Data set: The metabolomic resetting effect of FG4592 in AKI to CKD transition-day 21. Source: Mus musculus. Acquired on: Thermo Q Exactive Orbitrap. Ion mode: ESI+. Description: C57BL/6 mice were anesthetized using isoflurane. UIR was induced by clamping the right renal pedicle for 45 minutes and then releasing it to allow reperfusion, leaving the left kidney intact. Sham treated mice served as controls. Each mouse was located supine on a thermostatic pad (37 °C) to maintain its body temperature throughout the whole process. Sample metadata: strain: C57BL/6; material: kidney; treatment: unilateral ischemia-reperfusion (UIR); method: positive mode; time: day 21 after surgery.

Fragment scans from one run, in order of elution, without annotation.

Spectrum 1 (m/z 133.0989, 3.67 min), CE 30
86.0968	100
87.1000	10
69.0704	7

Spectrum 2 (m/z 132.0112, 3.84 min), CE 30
86.0968	100

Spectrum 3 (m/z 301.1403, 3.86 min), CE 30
301.1407	100
151.0863	16
139.0216	14
245.0777	11
86.0971	11
202.1081	11
204.0322	9
206.7568	8
117.1466	8
217.7570	7

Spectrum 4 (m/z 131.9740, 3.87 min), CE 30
86.0968	100
87.1000	2

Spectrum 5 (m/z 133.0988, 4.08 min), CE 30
86.0968	100
87.1000	9

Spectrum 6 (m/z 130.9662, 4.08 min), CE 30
86.0967	100
84.0448	11

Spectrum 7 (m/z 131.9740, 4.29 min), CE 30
86.0968	100
72.9376	4

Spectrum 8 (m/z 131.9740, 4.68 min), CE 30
86.0967	100
72.9376	4
69.0704	2
113.9637	2
131.9740	2

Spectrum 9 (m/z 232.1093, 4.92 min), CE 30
232.1095	100
174.1271	1

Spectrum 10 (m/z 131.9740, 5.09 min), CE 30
86.0967	100
72.0813	5
72.9376	5
113.9636	3
69.0704	3
131.9741	2

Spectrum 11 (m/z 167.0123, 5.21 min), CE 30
149.0231	100
120.0807	65
84.9601	41
102.9704	12
121.0839	9
120.9809	7
121.0647	5
108.0445	5
143.9964	5
139.0860	4
124.0504	4
150.0269	4
140.0705	4
138.0547	4
150.0549	4
121.1008	3
142.9664	3
122.0598	3
149.0707	3
125.0704	3
143.9744	3
126.0545	3

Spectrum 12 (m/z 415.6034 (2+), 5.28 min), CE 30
112.0506	100
136.0617	59
192.0761	8
81.0340	7
70.0657	6
119.0857	3
260.9468	3
332.0746	3
169.1334	2
216.0883	2

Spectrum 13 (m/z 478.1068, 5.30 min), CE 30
380.1301	100
381.1330	11
259.1103	9
151.9834	8
278.0623	8
293.0986	7
184.0963	7
147.0222	5
112.0505	3
159.0580	3
261.1260	3
183.0413	2
152.0564	2
362.1202	2

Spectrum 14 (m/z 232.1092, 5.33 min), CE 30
232.1095	100
173.0806	3
174.1276	3
99.0443	1
212.9507	1
72.0450	1
117.0545	1
72.0813	1

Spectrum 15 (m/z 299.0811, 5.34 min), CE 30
166.0721	100
136.0616	37
167.0762	11
97.0287	5
195.0223	4
254.0955	3
202.1070	2

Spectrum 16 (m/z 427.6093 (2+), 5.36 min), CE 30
112.0507	100
136.0616	92
216.0875	23
118.0863	21
81.0339	8
70.0658	5
113.0544	4
217.0905	2
332.0755	2

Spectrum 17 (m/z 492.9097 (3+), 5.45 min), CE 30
106.0500	100
129.1020	63
102.0550	34
240.1344	25
136.0614	21
217.0813	20
258.1448	11
112.0507	11
195.1119	10
199.0696	10
514.2626	9
222.1235	7
187.0708	7
400.1059	7
216.0887	7
549.2903	7
240.0967	6
613.3539	6
258.1086	6
472.2787	6
175.2791	6
168.6846	6

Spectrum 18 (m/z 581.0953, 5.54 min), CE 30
153.0404	100
136.0618	4
133.0490	3

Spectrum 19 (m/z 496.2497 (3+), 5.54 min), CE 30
129.1022	100
114.0548	31
133.0610	16
240.1351	16
226.1553	15
337.1515	5
229.0825	5
136.0617	5
511.2906	5
195.1131	4
244.0940	4
501.2696	4
231.0980	4
112.0512	4
639.3828	3
848.3611	3
491.2462	3
341.1807	3
152.0575	3
258.1472	3
245.0768	3
297.3163	3

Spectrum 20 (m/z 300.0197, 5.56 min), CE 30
148.0060	100
150.0015	88
74.0064	48
76.0022	39
179.9943	31
225.0156	14
149.0098	14
120.0114	13
150.0216	12
152.0169	12
122.0072	10
102.0010	9
103.9967	8
151.0051	8
132.0111	6
181.9734	6
134.0067	5
253.0110	5
122.0268	5
153.9787	4
124.0227	4
207.9889	4

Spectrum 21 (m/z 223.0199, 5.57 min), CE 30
74.0064	100
149.0231	54
163.0387	12
165.0544	9
177.9989	8
58.0658	6
57.0706	5
60.0815	5
132.0113	4
150.0209	4
121.0649	4
93.0703	4
200.9721	3
122.0270	3
178.1224	3
155.9744	3
159.9688	2
164.0418	2
119.0490	2

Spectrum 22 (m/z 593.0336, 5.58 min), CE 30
148.0060	100
223.0202	34
251.0148	34
74.0064	27
177.9988	25
269.0256	25
150.0219	10
179.9780	9
120.0116	7
205.9932	7
279.0097	5
297.0203	4
91.0578	4
102.0009	4
153.9986	4
241.0300	2

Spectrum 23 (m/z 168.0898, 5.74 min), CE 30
121.0841	100
120.0808	23
122.0874	7
132.0522	4
104.0576	2

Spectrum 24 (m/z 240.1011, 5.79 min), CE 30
240.1015	100
162.0543	1

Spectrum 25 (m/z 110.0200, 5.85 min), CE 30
87.0044	100
96.0096	25
69.0704	10
94.0121	7
97.0097	5
77.9990	5
82.0655	4
86.0067	4
88.0043	3
55.0549	3
68.0500	3

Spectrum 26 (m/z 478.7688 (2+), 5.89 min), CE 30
127.0865	100
155.0812	87
70.0656	69
126.0548	29
608.3517	23
705.4033	23
802.4604	21
195.1129	13
252.1332	12
304.6783	12
609.3545	11
706.4079	11
167.1174	10
511.2975	10
256.1514	10
84.0809	9
86.0968	9
129.1026	9
466.2406	6
98.0605	5
92.6725	5
186.0745	5

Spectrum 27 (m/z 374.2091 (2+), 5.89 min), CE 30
70.0657	100
157.0968	50
254.1602	27
563.3295	26
129.1024	17
72.0812	16
564.3284	9
60.0449	8
86.0968	8
310.1746	8
116.0704	7
84.0812	7
185.0908	5
110.0716	5
411.0029	5
147.0768	5
125.0106	5
217.2040	4
99.2867	4
124.3543	4
244.1278	4
98.0606	4

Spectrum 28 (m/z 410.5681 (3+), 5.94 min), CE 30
146.0630	100
104.0530	95
129.1022	85
201.0869	62
392.1368	54
98.0602	38
379.2495	37
257.1968	32
173.0917	31
757.4891	31
174.0576	31
102.0550	31
143.1174	25
199.1069	22
86.0966	19
149.0228	13
355.1955	12
370.2473	11
531.3948	11
132.1021	11
235.1646	11
227.1024	11

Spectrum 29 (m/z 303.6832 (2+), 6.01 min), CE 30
70.0656	100
116.0708	33
127.0862	31
201.1241	27
213.1223	24
349.2218	22
86.0968	20
155.0816	16
394.2445	15
84.0812	14
92.6739	13
129.1020	13
266.1494	7
72.0814	7
187.1436	7
113.0598	6
226.8921	5
226.1541	4
169.0970	4
214.1265	4
126.0545	4
292.2368	3

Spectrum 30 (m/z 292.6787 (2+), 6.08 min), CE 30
72.0813	100
485.2826	23
70.0656	13
428.2593	13
129.1018	8
157.0967	8
55.0549	7
275.2002	7
254.1592	3
214.6338	3
73.0846	3
486.2875	3
92.6751	3
74.0969	3
86.0964	2
127.0870	2

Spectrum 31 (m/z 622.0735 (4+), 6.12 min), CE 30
240.1340	100
183.1493	78
275.1714	63
313.1875	52
658.8375	46
240.0972	28
258.1449	28
185.0916	28
785.4072	28
659.3408	27
845.4283	27
520.2572	26
195.1136	22
661.3151	22
717.3439	22
1163.9064	21
211.1442	21
424.2194	20
1316.6799	20
258.1081	20
231.0970	20
942.4516	20

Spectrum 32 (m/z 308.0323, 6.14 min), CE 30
102.0916	100
103.0949	4

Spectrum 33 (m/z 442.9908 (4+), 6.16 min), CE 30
129.1021	100
240.1328	31
323.1709	29
226.1183	27
340.1987	19
313.1869	19
275.1717	18
240.0976	10
130.1049	9
212.1029	9
208.1081	8
404.2120	7
152.0560	7
147.0768	7
514.2610	7
243.1421	7
213.1463	7
543.2844	6
258.1434	6
183.1478	6
209.0903	6
628.3641	6

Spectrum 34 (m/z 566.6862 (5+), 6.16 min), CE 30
845.4334	100
480.2443	99
528.7682	78
240.1340	72
471.7346	68
717.3408	61
217.0822	60
442.2305	57
471.2355	54
831.3849	53
1042.5073	52
941.4578	50
571.3179	50
785.3993	46
846.4420	45
942.4576	44
656.3713	43
313.1854	42
480.7461	41
813.3750	40
472.2359	35
601.2954	34

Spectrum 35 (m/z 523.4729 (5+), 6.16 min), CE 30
480.2454	100
845.4343	97
480.7457	71
485.3567	68
471.7369	62
240.1339	52
528.7695	50
846.4351	49
471.2376	45
831.3847	37
529.2737	34
520.2570	34
313.1864	21
195.1121	20
258.1088	19
257.1236	18
953.4514	17
183.1484	16
258.1442	15
814.3562	15
403.2297	15
520.7631	15

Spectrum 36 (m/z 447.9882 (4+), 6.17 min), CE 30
187.1438	100
129.1019	46
686.3432	24
776.3916	21
905.4280	19
519.2891	18
171.1130	15
648.3284	14
215.1382	8
1163.4540	8
197.1282	8
272.9612	8
391.1947	7
143.1177	7
1018.5078	7
183.1492	6
688.8529	6
321.6944	6
379.6915	6
906.4369	5
777.3729	5
563.4686	5

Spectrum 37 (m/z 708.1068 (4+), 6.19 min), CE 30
831.3959	100
845.4365	84
240.1337	76
313.1868	69
442.2294	67
571.3179	64
830.9057	58
514.2606	56
1005.4412	55
619.3051	52
217.0820	49
258.1077	48
717.3436	48
785.3932	45
571.8144	45
424.2188	44
195.1125	43
942.4532	41
471.7332	40
543.2772	39
585.3102	39
1170.6077	38

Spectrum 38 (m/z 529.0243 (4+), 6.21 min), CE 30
217.0813	100
226.1181	96
453.2812	92
243.1449	89
183.1489	78
209.0918	73
325.1850	61
187.0707	61
436.2527	58
656.3580	56
323.1697	54
208.1078	51
313.1864	50
195.1122	48
308.1605	48
199.0708	46
785.4001	45
240.1343	44
258.1076	41
340.1970	39
211.1437	39
543.2776	39

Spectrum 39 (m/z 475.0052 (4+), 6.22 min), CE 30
240.1339	100
243.1446	69
226.1189	62
208.1074	36
453.2816	34
260.1487	32
543.2771	31
323.1711	30
212.1025	27
436.2530	26
209.0908	26
222.1236	25
386.2017	24
368.1914	23
656.3677	23
313.1845	22
213.1463	22
147.0759	21
258.1447	21
560.0952	21
340.1981	19
442.2261	18

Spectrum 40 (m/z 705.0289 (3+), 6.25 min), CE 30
313.1857	100
226.1176	99
183.1488	42
243.1449	41
209.0912	40
668.5111	40
669.5237	38
714.3495	34
963.4733	33
987.4346	31
217.0815	28
208.1071	25
381.6365	24
240.1339	23
187.1438	23
218.0537	21
178.3468	20
157.4300	18
155.4150	16

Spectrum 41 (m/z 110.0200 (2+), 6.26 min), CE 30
87.0044	100
96.0096	23
131.9741	23
113.9637	18
98.5122	17
69.0704	8
87.5059	6
97.0097	5
94.0121	5
77.9991	4
82.0656	3
86.0067	3
88.0044	3
154.9899	3
55.0550	3
68.0500	2

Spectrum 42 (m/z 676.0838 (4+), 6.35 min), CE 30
831.3853	100
203.1024	45
231.0974	38
832.3838	28
814.3744	26
813.3728	26
313.1871	22
589.2473	17
442.2295	16
830.8998	16
240.1332	15
717.3431	15
583.2822	14
514.2625	14
456.2130	14
230.1132	13
424.2192	13
785.4083	13
258.1082	12
1042.4895	11
187.0712	8
258.1440	8

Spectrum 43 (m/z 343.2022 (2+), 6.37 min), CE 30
72.0813	100
301.1400	39
70.0658	23
586.3278	21
86.0968	20
129.1023	13
70.0293	11
302.1444	11
499.2979	9
84.0812	6
159.1129	6
428.2605	6
237.1348	6
155.0814	5
55.0550	4
297.0641	4
169.0967	4
587.3351	4
187.1084	4
240.1333	3
102.0548	3
168.0325	3

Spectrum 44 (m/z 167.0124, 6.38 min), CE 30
120.0807	100
149.0230	24
84.9600	19
121.0840	13
102.9704	5
131.0490	3
120.9809	3
143.9964	2
149.0596	2

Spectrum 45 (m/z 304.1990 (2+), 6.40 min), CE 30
70.0657	100
413.2865	23
203.1498	14
510.3390	13
255.6731	12
98.0602	11
86.0967	10
126.0549	10
223.1074	7
207.1466	6
414.2896	5
159.1127	5
132.1019	5
102.0915	5
71.0690	4
256.1742	4
211.1438	4
155.0441	4
368.2292	2
214.0706	2
511.3407	2
167.1176	2

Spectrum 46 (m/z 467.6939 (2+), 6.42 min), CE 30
148.0602	100
130.0498	53
104.0530	46
129.1020	46
102.0551	43
84.0811	36
84.0448	28
70.0656	27
213.0860	21
585.2516	19
344.1261	17
219.0975	15
226.1182	11
88.0397	8
244.1291	7
72.0813	7
86.0967	7
149.0636	6
586.2565	6
373.1720	4
427.2005	3
415.1628	3

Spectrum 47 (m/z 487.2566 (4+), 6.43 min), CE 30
175.1188	100
440.5672	95
238.1399	87
611.8258	79
303.1000	75
652.3359	74
174.0581	71
602.8232	69
440.9021	58
146.0630	56
582.3008	53
612.3232	51
660.3485	49
660.8540	42
651.8363	39
651.3452	36
603.3085	33
581.7985	28
238.6411	21
942.4803	20
408.2236	19
845.4320	18

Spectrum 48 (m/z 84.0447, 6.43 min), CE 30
84.0448	100
56.0502	22
55.0549	2
57.0342	1
53.0029	1

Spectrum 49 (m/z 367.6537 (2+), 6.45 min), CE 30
229.0967	100
188.0704	85
332.1115	62
276.1227	34
349.1385	30
258.1122	27
218.0656	21
144.0806	21
156.0805	19
202.0859	17
230.1001	16
60.0451	16
333.1159	15
70.0656	12
102.0552	12
331.1283	12
189.0738	12
132.0807	12
130.0649	11
303.1336	11
129.1021	11
146.0599	9

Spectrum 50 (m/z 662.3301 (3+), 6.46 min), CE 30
308.1595	100
212.1030	58
266.1488	54
325.1860	48
183.1495	23
195.0763	22
217.0815	20
442.2264	20
187.0715	17
307.1763	17
1864.1592	17
656.3606	16
313.1848	14
1228.5524	14
913.4652	14
216.1340	14
345.1758	13
221.1283	13
619.3055	12
240.0998	12
213.1239	11
220.1438	11

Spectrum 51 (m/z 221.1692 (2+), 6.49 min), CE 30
102.0915	100
258.1695	85
123.1168	62
221.1694	60
58.0658	48
203.1024	46
104.1071	26
62.0607	25
302.1958	21
380.2787	14
162.0758	12
81.0702	12
259.1731	11
140.1431	8
124.1201	7
163.0749	6
90.0552	6
84.0813	5
381.2814	5
103.0948	5
178.1229	4
128.1070	4

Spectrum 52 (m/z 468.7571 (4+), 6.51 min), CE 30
295.0936	100
129.1023	54
341.0981	39
313.1038	17
187.1438	11
171.1129	9
763.2076	8
298.2118	8
457.0262	8
592.2186	7
136.0750	6
199.8182	6
209.7994	5
192.0073	5
129.3871	4

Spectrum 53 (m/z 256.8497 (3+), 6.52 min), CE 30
193.1382	100
123.1168	88
102.0915	82
202.1071	68
143.0938	65
302.1957	54
81.0703	28
345.2377	26
85.0652	25
234.1772	20
193.6398	18
57.0706	16
245.1491	15
223.4869	12
62.0606	12
162.0755	11
164.6094	10
303.1980	10
89.0601	10
145.0495	10
227.1382	10
114.5653	10

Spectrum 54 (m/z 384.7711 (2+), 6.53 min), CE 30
102.0915	100
334.7265	29
123.1168	25
384.7711	23
234.1771	22
585.3743	20
202.1071	19
184.1693	16
193.1382	13
335.2285	13
284.1849	13
485.2856	12
62.0607	10
81.0702	7
586.3773	7
314.7103	5
234.6790	5
70.0657	5
302.1960	5
128.1070	5
103.0947	5
84.0810	4

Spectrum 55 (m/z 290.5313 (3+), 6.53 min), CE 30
86.0967	100
72.0813	71
129.1021	49
143.1179	45
272.1492	42
132.0655	33
140.1067	31
127.0387	27
199.1799	25
84.0813	24
92.6771	24
92.6709	19
146.1169	13
70.0657	13
226.1541	12
245.1494	8
85.0288	7
247.0509	7
122.9245	7
248.1600	7
232.0996	7
116.0703	7

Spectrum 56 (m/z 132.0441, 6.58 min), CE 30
86.0968	100
69.0704	3
87.1000	3
132.0444	2
97.0097	2

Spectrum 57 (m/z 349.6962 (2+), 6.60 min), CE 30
70.0656	100
389.2177	26
181.1149	26
195.1125	15
213.1233	12
292.1657	11
86.0970	9
229.0972	7
361.2249	7
72.0816	6
332.1131	4
188.0707	3
181.6167	3
116.0710	3
126.0556	3
258.1114	2
129.1022	2

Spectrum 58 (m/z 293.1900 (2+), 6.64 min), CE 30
202.1071	100
243.1459	55
143.0940	49
123.1169	34
243.6479	25
193.1384	18
147.0442	17
302.1963	17
57.0706	17
145.0494	16
70.0658	15
85.0653	15
81.0702	9
86.0967	9
162.0758	8
293.1875	8
445.2535	8
214.6173	7
245.1485	7
72.0816	6
148.0056	6
275.2000	6

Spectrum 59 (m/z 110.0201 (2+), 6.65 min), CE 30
87.0044	100
96.0095	25
131.9741	23
98.5122	20
113.9637	19
69.0704	9
97.0098	6
94.0121	6
87.5060	5
77.9990	4
82.0655	4
55.0549	4
88.0044	3
86.0067	3
154.9901	3
68.0500	2
110.0201	2

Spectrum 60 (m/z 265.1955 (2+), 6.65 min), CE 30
102.0915	100
146.1173	73
346.2224	64
123.1167	63
265.1949	53
122.0714	37
302.1945	34
86.0968	31
62.0607	20
81.0703	18
106.0865	18
468.3326	18
214.1435	15
205.0855	10
144.0475	9
144.1014	8
202.1070	8
95.0856	7
347.2245	6
84.0812	6
57.0705	6
70.0656	6

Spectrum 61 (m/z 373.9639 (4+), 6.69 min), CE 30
129.1020	100
132.0655	56
114.0549	31
243.1339	23
245.1483	21
563.3248	11
130.0862	9
424.2133	9
147.1132	8
315.0994	7
201.1232	7
634.3608	7
197.1278	7
203.1030	7
130.0498	7
185.0911	7
130.1061	6
552.3162	6
495.1148	6
428.8128	6
254.1613	6
1100.8036	6

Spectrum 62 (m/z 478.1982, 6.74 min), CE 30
154.0415	100
200.0470	55
149.0231	28
57.0706	8
155.0450	4
70.0656	4
201.0502	3

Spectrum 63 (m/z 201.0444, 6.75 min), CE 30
154.0415	100
156.0385	46
155.0449	16
118.0651	2
